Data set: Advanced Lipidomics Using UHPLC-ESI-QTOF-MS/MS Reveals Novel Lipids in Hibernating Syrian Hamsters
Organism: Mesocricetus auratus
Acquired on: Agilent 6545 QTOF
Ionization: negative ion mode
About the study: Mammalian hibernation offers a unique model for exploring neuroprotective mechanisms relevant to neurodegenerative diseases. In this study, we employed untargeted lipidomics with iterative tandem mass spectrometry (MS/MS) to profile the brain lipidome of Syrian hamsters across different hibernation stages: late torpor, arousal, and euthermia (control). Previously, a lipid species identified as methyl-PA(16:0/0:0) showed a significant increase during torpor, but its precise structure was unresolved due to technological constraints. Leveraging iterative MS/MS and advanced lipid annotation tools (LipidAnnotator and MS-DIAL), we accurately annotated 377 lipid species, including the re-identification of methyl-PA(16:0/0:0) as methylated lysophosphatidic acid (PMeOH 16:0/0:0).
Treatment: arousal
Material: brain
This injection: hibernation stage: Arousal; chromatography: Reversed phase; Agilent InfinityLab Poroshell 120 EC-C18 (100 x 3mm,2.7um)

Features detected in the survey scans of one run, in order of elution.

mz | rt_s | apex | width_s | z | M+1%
788.965 | 1029 | 7.3e2 | 49 | - | -
482.297 | 1029 | 8.2e2 | 17 | - | -
1079.976 | 1030 | 9.5e2 | 323 | - | -
568.975 | 1031 | 2.2e3 | 323 | - | -
446.961 | 1032 | 1.2e3 | 9 | - | -
200.947 | 1032 | 9.0e2 | 20 | - | -
446.978 | 1032 | 7.9e2 | 2 | - | -
1025.043 | 1035 | 8.2e2 | 335 | - | -
776.961 | 1035 | 1.0e3 | 114 | - | -
567.002 | 1036 | 7.7e2 | 6 | - | -
700.480 | 1036 | 7.5e2 | 50 | - | -
232.169 | 1036 | 1.2e3 | 16 | - | -
828.979 | 1038 | 8.9e2 | 189 | - | -
692.968 | 1038 | 1.4e3 | 314 | - | -
341.201 | 1038 | 7.9e2 | 5 | - | -
570.971 | 1039 | 9.1e2 | 47 | - | -
498.992 | 1039 | 7.4e2 | 52 | - | -
636.008 | 1039 | 7.2e2 | 51 | - | -
101.001 | 1041 | 1.1e3 | 3 | - | -
773.005 | 1041 | 1.1e3 | 17 | - | -
650.978 | 1041 | 1.9e3 | 282 | - | -
513.990 | 1041 | 1.4e3 | 277 | - | -
801.013 | 1043 | 8.7e2 | 4 | - | -
663.002 | 1044 | 7.8e2 | 46 | - | -
790.946 | 1045 | 7.8e2 | 71 | - | -
552.028 | 1045 | 7.6e2 | 13 | - | -
842.959 | 1046 | 7.4e2 | 7 | - | -
801.004 | 1046 | 7.2e2 | 6 | - | -
704.986 | 1047 | 8.1e2 | 59 | - | -
858.948 | 1049 | 7.8e2 | 33 | - | -
746.974 | 1049 | 7.5e2 | 88 | - | -
313.166 | 1050 | 1.2e3 | 135 | - | -
138.018 | 1050 | 8.6e2 | 44 | - | -
910.991 | 1050 | 7.5e2 | 14 | - | -
101.001 | 1051 | 1.2e3 | 6 | - | -
526.988 | 1051 | 1.7e3 | 334 | - | -
201.112 | 1052 | 8.0e2 | 18 | - | -
689.015 | 1053 | 1.4e3 | 312 | - | -
446.964 | 1054 | 1.0e3 | 20 | - | -
181.991 | 1054 | 7.4e2 | 33 | - | -
